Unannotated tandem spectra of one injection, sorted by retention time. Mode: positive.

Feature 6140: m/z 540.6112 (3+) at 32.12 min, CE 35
238.2229=310 | 259.1630=300 | 310.2033=376 | 327.3426=505 | 379.1902=604 |
401.8418=573 | 469.0885=237 | 480.6968=338 | 482.7540=435 | 485.3784=325 |
491.0165=351 | 506.2919=326 | 522.0803=516 | 522.7160=307 | 531.3647=554 |
687.0469=267 | 727.9753=236 | 736.3371=1000

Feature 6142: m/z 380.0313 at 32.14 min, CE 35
311.9646=1000

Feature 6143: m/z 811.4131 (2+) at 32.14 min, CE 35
666.2485=124 | 679.8755=240 | 680.5157=307 | 722.7089=119 | 727.8997=62 |
736.6053=1000 | 737.4542=193 | 788.2310=175 | 788.9300=49 | 793.3323=74 |
801.7790=53 | 1065.5129=56 | 1066.5580=49 | 1164.4961=145 | 1165.5404=140 |
1166.6581=40 | 1221.5968=61 | 1222.5880=60

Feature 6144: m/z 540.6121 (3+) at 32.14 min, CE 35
276.2454=150 | 300.2126=119 | 327.1175=58 | 329.1982=60 | 341.0417=181 |
358.3450=76 | 369.2527=80 | 375.2430=72 | 409.2854=47 | 469.4044=207 |
483.5252=202 | 497.3511=144 | 505.6265=72 | 522.2213=549 | 523.1076=1000 |
676.9771=470 | 784.8513=310 | 907.7507=232

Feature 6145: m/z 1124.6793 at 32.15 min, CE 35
994.5386=71 | 995.7021=69 | 1037.6484=23 | 1038.6432=34 | 1065.6460=763 |
1066.6188=1000 | 1095.6484=27 | 1096.6842=40 | 1105.6350=194 | 1106.6240=256

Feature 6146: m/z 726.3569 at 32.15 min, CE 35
203.1737=102 | 295.1466=116 | 307.3561=102 | 315.2777=154 | 431.1229=101 |
497.3849=96 | 514.4565=126 | 531.2649=106 | 596.0695=246 | 597.6166=202 |
609.1656=941 | 613.3854=1000 | 614.4219=311 | 627.4068=817 | 628.3558=396 |
652.2603=149 | 707.5029=378 | 709.5861=158

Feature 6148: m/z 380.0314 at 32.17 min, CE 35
311.9615=1000

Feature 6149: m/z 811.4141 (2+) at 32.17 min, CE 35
666.1929=121 | 679.8169=216 | 680.4345=438 | 722.3331=49 | 723.0117=108 |
727.6632=49 | 736.6636=1000 | 737.4773=252 | 788.1649=153 | 788.8951=80 |
793.1802=86 | 1065.4761=54 | 1066.4907=56 | 1164.5828=143 | 1165.6277=154 |
1166.6824=45 | 1221.5323=50 | 1222.5515=49

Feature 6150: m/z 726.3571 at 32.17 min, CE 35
332.9426=65 | 338.1755=87 | 417.3610=88 | 496.5176=83 | 555.2274=81 |
595.1939=60 | 608.2664=126 | 609.4193=211 | 613.3929=1000 | 614.6788=79 |
617.5025=93 | 627.4263=418 | 657.5390=68 | 662.3297=136 | 679.3244=61 |
689.1650=114 | 694.3505=103 | 708.0492=359

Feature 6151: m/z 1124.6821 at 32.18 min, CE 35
863.5594=27 | 994.6926=67 | 995.6237=52 | 1037.6543=31 | 1038.6895=34 |
1065.6582=1000 | 1066.6583=849 | 1095.6250=36 | 1096.7249=29 | 1105.6776=231 |
1106.6658=217

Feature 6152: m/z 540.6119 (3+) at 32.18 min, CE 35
180.9826=80 | 215.3479=401 | 252.2767=177 | 273.7734=143 | 374.9187=181 |
379.1978=53 | 396.3469=112 | 410.9220=107 | 460.2333=181 | 471.8644=71 |
482.6531=234 | 505.9727=124 | 507.5543=105 | 510.1151=239 | 512.4395=167 |
522.4207=797 | 523.1386=203 | 736.5646=1000

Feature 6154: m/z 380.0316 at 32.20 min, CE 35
311.9302=1000

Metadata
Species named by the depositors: Brassica oleracea var. capitata
Mass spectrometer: LTQ-FT (Thermo Fisher Scientific)
This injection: tissue: leaf; cultivar: Kanroku; organism: Brassica oleracea var. capitata
Data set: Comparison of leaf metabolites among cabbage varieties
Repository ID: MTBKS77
